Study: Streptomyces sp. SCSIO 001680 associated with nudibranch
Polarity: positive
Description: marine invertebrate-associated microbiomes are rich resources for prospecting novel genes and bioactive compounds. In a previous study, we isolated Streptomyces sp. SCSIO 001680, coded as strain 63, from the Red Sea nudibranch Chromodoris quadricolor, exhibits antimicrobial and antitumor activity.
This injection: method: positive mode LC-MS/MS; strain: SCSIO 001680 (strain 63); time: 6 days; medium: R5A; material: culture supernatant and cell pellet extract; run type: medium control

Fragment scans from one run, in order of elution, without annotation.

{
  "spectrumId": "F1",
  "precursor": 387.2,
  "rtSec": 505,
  "ions": [[387.2, 544], [331.1, 657], [175.1, 999], [101.1, 47], [83.1, 87]]
}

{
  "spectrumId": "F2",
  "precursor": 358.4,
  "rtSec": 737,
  "ions": [[358.4, 999], [106.2, 105], [88.2, 122], [70.2, 44]]
}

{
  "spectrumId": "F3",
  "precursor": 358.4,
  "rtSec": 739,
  "ions": [[358.4, 999], [106.2, 108], [88.2, 134], [70.2, 34]]
}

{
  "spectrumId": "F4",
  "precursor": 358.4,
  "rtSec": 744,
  "ions": [[358.4, 999], [340.4, 94], [106.2, 120], [88.2, 153], [70.2, 36]]
}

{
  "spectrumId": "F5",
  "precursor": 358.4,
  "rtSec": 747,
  "ions": [[358.4, 999], [106.2, 105], [88.2, 144], [70.2, 35]]
}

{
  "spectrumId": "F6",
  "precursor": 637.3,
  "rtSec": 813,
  "ions": [[637.3, 999], [581.2, 275], [525.2, 180], [393.1, 540], [337.0, 723], [239.1, 111], [189.2, 38], [147.2, 231]]
}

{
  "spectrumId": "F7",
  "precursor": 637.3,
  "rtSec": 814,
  "ions": [[637.3, 999], [581.2, 282], [525.2, 222], [393.1, 580], [337.0, 821], [261.0, 24], [239.1, 141], [189.2, 41], [163.1, 57], [147.2, 290], [83.1, 67]]
}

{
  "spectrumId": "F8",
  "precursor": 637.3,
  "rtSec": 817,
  "ions": [[637.3, 999], [581.2, 310], [525.2, 261], [469.1, 110], [393.1, 640], [337.0, 906], [295.1, 55], [261.0, 39], [239.1, 141], [189.2, 42], [163.1, 52], [147.2, 274], [133.2, 29], [83.1, 57]]
}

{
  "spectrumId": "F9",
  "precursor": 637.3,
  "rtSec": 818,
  "ions": [[637.3, 999], [581.2, 347], [525.2, 245], [469.1, 104], [393.1, 679], [337.0, 921], [295.1, 53], [261.0, 30], [239.1, 143], [189.2, 38], [163.1, 56], [147.2, 270], [83.1, 69]]
}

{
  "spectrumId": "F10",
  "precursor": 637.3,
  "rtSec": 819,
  "ions": [[637.3, 999], [581.2, 323], [525.2, 244], [469.1, 122], [393.1, 705], [337.0, 925], [295.1, 49], [261.0, 31], [239.1, 148], [189.2, 38], [163.1, 60], [147.2, 277], [133.2, 35], [83.1, 64]]
}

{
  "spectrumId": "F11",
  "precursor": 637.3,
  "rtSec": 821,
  "ions": [[637.3, 999], [581.2, 325], [525.2, 252], [469.1, 112], [393.1, 621], [337.0, 880], [295.1, 46], [261.0, 43], [239.1, 145], [189.2, 27], [175.1, 19], [163.1, 46], [147.2, 259], [133.2, 26], [83.1, 60]]
}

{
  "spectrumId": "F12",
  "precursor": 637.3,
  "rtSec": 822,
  "ions": [[637.3, 999], [581.2, 325], [525.2, 248], [469.1, 103], [413.1, 20], [393.1, 637], [337.0, 808], [295.1, 51], [261.0, 34], [239.1, 126], [227.1, 26], [189.2, 35], [175.1, 25], [163.1, 41], [147.2, 219], [83.1, 47]]
}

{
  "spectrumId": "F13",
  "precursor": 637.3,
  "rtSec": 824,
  "ions": [[637.3, 999], [581.2, 328], [525.2, 255], [469.1, 127], [413.1, 17], [393.1, 676], [337.0, 873], [295.1, 52], [261.0, 31], [239.1, 135], [227.1, 29], [189.2, 33], [175.1, 19], [163.1, 44], [147.2, 235], [133.2, 19], [91.1, 19], [83.1, 57]]
}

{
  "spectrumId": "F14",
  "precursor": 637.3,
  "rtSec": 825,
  "ions": [[637.3, 999], [581.2, 302], [525.2, 254], [469.1, 110], [393.1, 651], [337.0, 906], [261.0, 43], [239.1, 150], [189.2, 33], [163.1, 45], [147.2, 281], [133.2, 29], [83.1, 58]]
}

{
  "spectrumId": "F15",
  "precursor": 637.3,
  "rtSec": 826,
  "ions": [[637.3, 999], [581.2, 269], [525.2, 224], [393.1, 610], [337.0, 886], [239.1, 137], [189.2, 51], [147.2, 336], [83.1, 74]]
}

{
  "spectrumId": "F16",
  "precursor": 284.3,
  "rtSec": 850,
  "ions": [[284.3, 999], [102.2, 80], [88.2, 103], [74.2, 23]]
}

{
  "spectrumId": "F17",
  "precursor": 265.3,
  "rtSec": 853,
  "ions": [[265.3, 999], [125.2, 48], [111.2, 127], [97.1, 148], [93.2, 89], [83.1, 62]]
}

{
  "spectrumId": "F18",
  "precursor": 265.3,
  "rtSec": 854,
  "ions": [[265.3, 999], [125.2, 55], [111.2, 120], [97.1, 123], [93.2, 87], [81.2, 56]]
}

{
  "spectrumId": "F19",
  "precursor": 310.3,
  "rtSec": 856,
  "ions": [[310.3, 999], [121.2, 55], [111.2, 60], [107.2, 57], [97.2, 112], [95.2, 105], [83.2, 183], [69.2, 88]]
}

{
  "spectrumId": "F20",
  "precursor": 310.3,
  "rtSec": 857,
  "ions": [[310.3, 999], [293.3, 201], [170.2, 25], [149.2, 50], [135.2, 61], [121.2, 53], [111.2, 52], [109.2, 59], [97.2, 143], [95.2, 66], [83.2, 154], [69.2, 54]]
}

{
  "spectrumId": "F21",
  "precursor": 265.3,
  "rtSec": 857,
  "ions": [[265.3, 999], [97.1, 441], [93.2, 46], [83.1, 190], [79.1, 63]]
}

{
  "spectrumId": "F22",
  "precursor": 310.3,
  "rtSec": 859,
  "ions": [[310.3, 999], [293.3, 193], [149.2, 48], [135.2, 40], [114.2, 79], [97.2, 129], [95.2, 128], [86.1, 41], [83.2, 146], [69.2, 71]]
}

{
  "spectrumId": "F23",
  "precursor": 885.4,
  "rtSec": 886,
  "ions": [[885.4, 965], [807.3, 65], [767.3, 72], [689.2, 120], [649.2, 97], [571.2, 58], [495.1, 63], [455.1, 61], [377.1, 123], [337.0, 39], [313.2, 20], [119.2, 999], [91.1, 172]]
}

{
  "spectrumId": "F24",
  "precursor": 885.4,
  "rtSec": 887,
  "ions": [[885.4, 683], [807.3, 58], [767.3, 58], [689.2, 106], [649.2, 75], [571.2, 56], [495.1, 66], [455.1, 64], [377.1, 115], [337.0, 29], [313.2, 24], [120.2, 90], [119.2, 999], [91.1, 181]]
}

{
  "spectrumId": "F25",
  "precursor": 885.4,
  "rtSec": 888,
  "ions": [[885.4, 729], [807.3, 60], [767.3, 70], [729.3, 31], [689.2, 128], [649.2, 105], [611.2, 28], [571.2, 67], [531.1, 22], [495.1, 66], [455.1, 74], [377.1, 134], [337.0, 30], [313.2, 28], [120.2, 97], [119.2, 999], [91.1, 173], [83.1, 39]]
}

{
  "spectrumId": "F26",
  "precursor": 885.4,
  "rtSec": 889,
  "ions": [[885.4, 705], [807.3, 65], [767.3, 76], [729.3, 27], [689.2, 127], [649.2, 109], [611.2, 24], [571.2, 64], [531.1, 21], [495.1, 75], [455.1, 68], [377.1, 138], [337.0, 32], [313.2, 25], [120.2, 84], [119.2, 999], [91.1, 184]]
}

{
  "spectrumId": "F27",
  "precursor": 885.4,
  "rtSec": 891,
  "ions": [[885.4, 733], [807.3, 68], [767.3, 70], [729.3, 32], [689.2, 129], [649.2, 112], [611.2, 23], [571.2, 68], [495.1, 82], [455.1, 85], [377.1, 133], [337.0, 36], [313.2, 24], [120.2, 93], [119.2, 999], [91.1, 186], [83.1, 40]]
}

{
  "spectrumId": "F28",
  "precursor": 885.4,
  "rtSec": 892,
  "ions": [[885.4, 739], [807.3, 56], [767.3, 79], [729.3, 27], [689.2, 119], [649.2, 96], [611.2, 23], [571.2, 63], [495.1, 76], [455.1, 77], [377.1, 127], [337.0, 35], [313.2, 24], [120.2, 93], [119.2, 999], [91.1, 179]]
}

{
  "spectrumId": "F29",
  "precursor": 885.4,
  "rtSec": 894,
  "ions": [[885.4, 628], [807.3, 48], [767.3, 60], [689.2, 93], [649.2, 77], [571.2, 47], [495.1, 58], [455.1, 61], [377.1, 106], [337.0, 32], [313.2, 22], [119.2, 999], [91.1, 181]]
}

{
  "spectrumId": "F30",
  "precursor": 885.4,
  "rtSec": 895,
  "ions": [[885.4, 951], [807.3, 66], [767.3, 66], [689.2, 99], [649.2, 83], [571.2, 55], [377.1, 97], [337.0, 31], [119.2, 999], [91.1, 164]]
}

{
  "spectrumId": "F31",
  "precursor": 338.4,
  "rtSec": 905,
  "ions": [[338.4, 999], [321.3, 213], [303.3, 89], [198.2, 23], [149.2, 30], [139.2, 22], [135.2, 46], [125.2, 31], [114.2, 61], [111.2, 49], [107.2, 52], [100.2, 54], [97.2, 113], [95.2, 82], [86.1, 29], [83.2, 127], [81.2, 57], [69.2, 60]]
}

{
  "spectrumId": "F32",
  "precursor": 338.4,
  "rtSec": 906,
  "ions": [[338.4, 999], [321.3, 213], [303.3, 90], [149.2, 33], [135.2, 46], [128.2, 32], [121.2, 49], [114.2, 51], [111.2, 44], [109.2, 44], [107.2, 41], [100.2, 60], [97.2, 103], [95.2, 74], [93.2, 45], [83.2, 121], [81.2, 54], [69.2, 55]]
}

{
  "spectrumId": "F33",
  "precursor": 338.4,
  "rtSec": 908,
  "ions": [[338.4, 999], [322.3, 57], [321.3, 260], [303.3, 110], [149.2, 35], [135.2, 54], [121.2, 55], [114.2, 62], [111.2, 50], [109.2, 52], [107.2, 47], [100.2, 64], [97.2, 117], [95.2, 84], [93.2, 51], [83.2, 131], [81.2, 60], [69.2, 65]]
}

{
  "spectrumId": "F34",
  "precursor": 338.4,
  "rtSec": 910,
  "ions": [[338.4, 999], [322.3, 57], [321.3, 260], [303.3, 110], [135.2, 55], [128.2, 37], [121.2, 57], [114.2, 60], [111.2, 48], [109.2, 54], [107.2, 47], [100.2, 62], [97.2, 120], [95.2, 86], [93.2, 54], [83.2, 133], [81.2, 65], [69.2, 69]]
}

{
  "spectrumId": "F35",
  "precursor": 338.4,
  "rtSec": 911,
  "ions": [[338.4, 999], [321.3, 203], [303.3, 91], [149.2, 32], [135.2, 46], [128.2, 33], [121.2, 44], [114.2, 49], [111.2, 42], [109.2, 43], [107.2, 42], [100.2, 52], [97.2, 106], [95.2, 70], [93.2, 45], [83.2, 118], [81.2, 54], [69.2, 56]]
}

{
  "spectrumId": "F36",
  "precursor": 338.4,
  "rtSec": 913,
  "ions": [[338.4, 999], [321.3, 205], [303.3, 82], [149.2, 30], [135.2, 44], [128.2, 38], [125.2, 27], [121.2, 57], [114.2, 58], [109.2, 51], [107.2, 46], [100.2, 61], [97.2, 121], [95.2, 82], [93.2, 50], [83.2, 144], [81.2, 55], [69.2, 61]]
}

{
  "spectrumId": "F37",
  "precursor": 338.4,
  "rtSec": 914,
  "ions": [[338.4, 999], [321.3, 195], [303.3, 89], [149.2, 35], [139.2, 26], [135.2, 57], [125.2, 35], [121.2, 57], [114.2, 63], [111.2, 55], [109.2, 58], [100.2, 63], [97.2, 130], [95.2, 94], [86.1, 36], [83.2, 162], [81.2, 83], [69.2, 71]]
}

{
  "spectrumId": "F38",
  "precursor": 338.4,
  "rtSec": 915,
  "ions": [[338.4, 999], [321.3, 204], [303.3, 84], [226.3, 26], [212.2, 23], [198.2, 24], [149.2, 38], [135.2, 56], [125.2, 35], [114.2, 69], [109.2, 58], [100.2, 75], [97.2, 122], [95.2, 93], [86.1, 25], [83.2, 139], [81.2, 57], [69.2, 70]]
}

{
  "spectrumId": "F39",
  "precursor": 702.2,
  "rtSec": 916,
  "ions": [[702.2, 48], [445.1, 439], [429.1, 224], [371.1, 999], [359.0, 218], [355.1, 683], [341.0, 319], [299.1, 377], [297.1, 236], [285.0, 320], [281.1, 517], [267.0, 434], [225.1, 167], [223.1, 778], [207.1, 225], [149.1, 192], [73.1, 468]]
}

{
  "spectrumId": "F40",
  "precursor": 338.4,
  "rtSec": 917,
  "ions": [[338.4, 999], [321.3, 225], [303.3, 88], [212.2, 24], [184.2, 26], [170.2, 24], [149.2, 42], [135.2, 60], [125.2, 29], [114.2, 65], [111.2, 56], [107.2, 55], [97.2, 131], [95.2, 95], [86.1, 41], [83.2, 147], [81.2, 63], [69.2, 66]]
}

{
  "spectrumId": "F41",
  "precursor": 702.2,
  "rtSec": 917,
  "ions": [[702.2, 48], [445.1, 479], [429.1, 218], [371.1, 999], [359.0, 260], [355.1, 804], [341.0, 271], [299.1, 373], [297.1, 238], [285.0, 294], [281.1, 586], [267.0, 462], [225.1, 205], [223.1, 840], [207.1, 244], [149.1, 165], [73.1, 487]]
}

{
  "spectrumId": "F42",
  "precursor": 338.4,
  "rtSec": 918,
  "ions": [[338.4, 999], [321.3, 188], [303.3, 70], [212.2, 26], [163.2, 28], [149.2, 31], [135.2, 52], [125.2, 36], [114.2, 65], [107.2, 68], [97.2, 146], [95.2, 107], [83.2, 165], [69.2, 63]]
}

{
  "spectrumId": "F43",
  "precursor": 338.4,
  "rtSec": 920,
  "ions": [[338.4, 999], [149.2, 50], [135.2, 48], [125.2, 43], [121.2, 74], [111.2, 69], [109.2, 65], [97.2, 133], [95.2, 90], [83.2, 178], [71.2, 41]]
}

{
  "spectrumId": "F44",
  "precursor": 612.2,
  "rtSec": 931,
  "ions": [[612.2, 101], [373.1, 128], [371.1, 207], [355.1, 749], [299.1, 762], [297.1, 723], [285.0, 175], [281.1, 987], [267.0, 233], [225.1, 521], [223.1, 999], [209.1, 47], [207.1, 477], [73.1, 227]]
}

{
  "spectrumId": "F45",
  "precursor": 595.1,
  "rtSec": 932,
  "ions": [[373.1, 48], [355.1, 629], [299.1, 719], [297.1, 508], [285.0, 188], [281.1, 999], [267.0, 215], [225.1, 435], [223.1, 658], [207.1, 393], [73.1, 280]]
}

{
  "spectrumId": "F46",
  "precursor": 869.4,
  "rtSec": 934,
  "ions": [[869.4, 564], [555.2, 36], [459.2, 26], [395.2, 55], [341.1, 141], [277.2, 59], [263.1, 143], [223.1, 81], [119.2, 999]]
}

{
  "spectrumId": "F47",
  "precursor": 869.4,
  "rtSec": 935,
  "ions": [[869.4, 475], [866.6, 25], [395.2, 64], [341.1, 138], [277.2, 49], [263.1, 137], [223.1, 81], [119.2, 999], [91.1, 175]]
}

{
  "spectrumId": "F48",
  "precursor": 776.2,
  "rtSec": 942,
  "ions": [[776.2, 130], [503.1, 139], [445.1, 394], [429.1, 164], [371.1, 999], [359.0, 262], [355.1, 997], [341.0, 354], [299.1, 356], [297.1, 237], [285.0, 282], [281.1, 619], [267.0, 397], [225.1, 171], [223.1, 607], [207.1, 170], [149.1, 193], [73.1, 414]]
}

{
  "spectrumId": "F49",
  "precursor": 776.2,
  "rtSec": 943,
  "ions": [[503.1, 125], [445.1, 322], [429.1, 122], [371.1, 814], [359.0, 253], [355.1, 999], [341.0, 437], [299.1, 385], [297.1, 188], [285.0, 293], [281.1, 632], [267.0, 467], [225.1, 137], [223.1, 610], [207.1, 152], [149.1, 190], [147.1, 176], [73.1, 495]]
}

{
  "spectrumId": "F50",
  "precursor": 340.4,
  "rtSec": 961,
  "ions": [[340.4, 999], [102.2, 104], [88.2, 131], [74.2, 23]]
}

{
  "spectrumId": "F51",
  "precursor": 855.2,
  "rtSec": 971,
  "ions": [[855.2, 999], [447.1, 58], [445.1, 44], [373.1, 108], [357.1, 166], [355.1, 151], [299.1, 46], [283.1, 57], [281.1, 78], [223.1, 89], [73.1, 74]]
}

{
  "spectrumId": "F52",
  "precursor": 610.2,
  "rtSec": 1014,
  "ions": [[610.2, 744], [577.1, 59], [419.0, 65], [401.0, 185], [371.1, 43], [355.1, 999], [327.0, 80], [299.1, 271], [285.0, 362], [281.1, 479], [267.0, 532], [239.1, 279], [221.1, 607], [149.1, 296], [147.1, 392], [73.1, 735]]
}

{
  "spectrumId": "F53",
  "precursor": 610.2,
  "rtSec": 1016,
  "ions": [[610.2, 763], [577.1, 58], [419.0, 65], [415.0, 49], [401.0, 190], [355.1, 999], [327.0, 74], [299.1, 263], [285.0, 361], [281.1, 464], [267.0, 546], [239.1, 228], [221.1, 643], [149.1, 299], [147.1, 416], [73.1, 736]]
}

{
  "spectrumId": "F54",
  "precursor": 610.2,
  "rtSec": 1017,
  "ions": [[610.2, 765], [577.1, 60], [419.0, 69], [415.0, 51], [401.0, 157], [371.1, 53], [355.1, 999], [327.0, 87], [299.1, 279], [285.0, 345], [281.1, 477], [267.0, 500], [239.1, 227], [221.1, 642], [149.1, 275], [147.1, 455], [73.1, 712]]
}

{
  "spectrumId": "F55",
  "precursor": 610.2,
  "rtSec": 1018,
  "ions": [[610.2, 826], [577.1, 51], [419.0, 63], [415.0, 45], [401.0, 171], [355.1, 999], [327.0, 77], [299.1, 272], [285.0, 354], [281.1, 455], [267.0, 523], [239.1, 220], [221.1, 609], [149.1, 315], [147.1, 380], [73.1, 710]]
}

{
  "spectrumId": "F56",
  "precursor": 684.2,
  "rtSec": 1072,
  "ions": [[684.2, 999], [429.1, 468], [419.0, 43], [401.0, 111], [359.0, 532], [355.1, 403], [341.0, 690], [299.1, 171], [285.0, 253], [281.1, 287], [267.0, 289], [239.1, 267], [225.1, 313], [221.1, 666], [207.1, 342], [149.1, 343], [147.1, 482], [73.1, 678]]
}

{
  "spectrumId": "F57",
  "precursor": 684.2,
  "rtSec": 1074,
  "ions": [[684.2, 999], [429.1, 430], [401.0, 106], [359.0, 539], [355.1, 379], [341.0, 644], [325.0, 55], [299.1, 196], [285.0, 195], [281.1, 205], [267.0, 269], [239.1, 227], [225.1, 334], [221.1, 638], [207.1, 342], [149.1, 334], [147.1, 475], [73.1, 698]]
}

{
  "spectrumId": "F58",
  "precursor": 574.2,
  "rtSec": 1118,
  "ions": [[574.2, 35], [365.1, 533], [232.1, 999], [203.1, 178]]
}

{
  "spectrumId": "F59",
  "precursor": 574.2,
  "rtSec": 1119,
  "ions": [[574.2, 30], [365.1, 533], [232.1, 999], [203.1, 173]]
}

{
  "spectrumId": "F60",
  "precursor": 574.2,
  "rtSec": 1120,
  "ions": [[574.2, 38], [365.1, 552], [232.1, 999], [203.1, 193], [185.1, 83]]
}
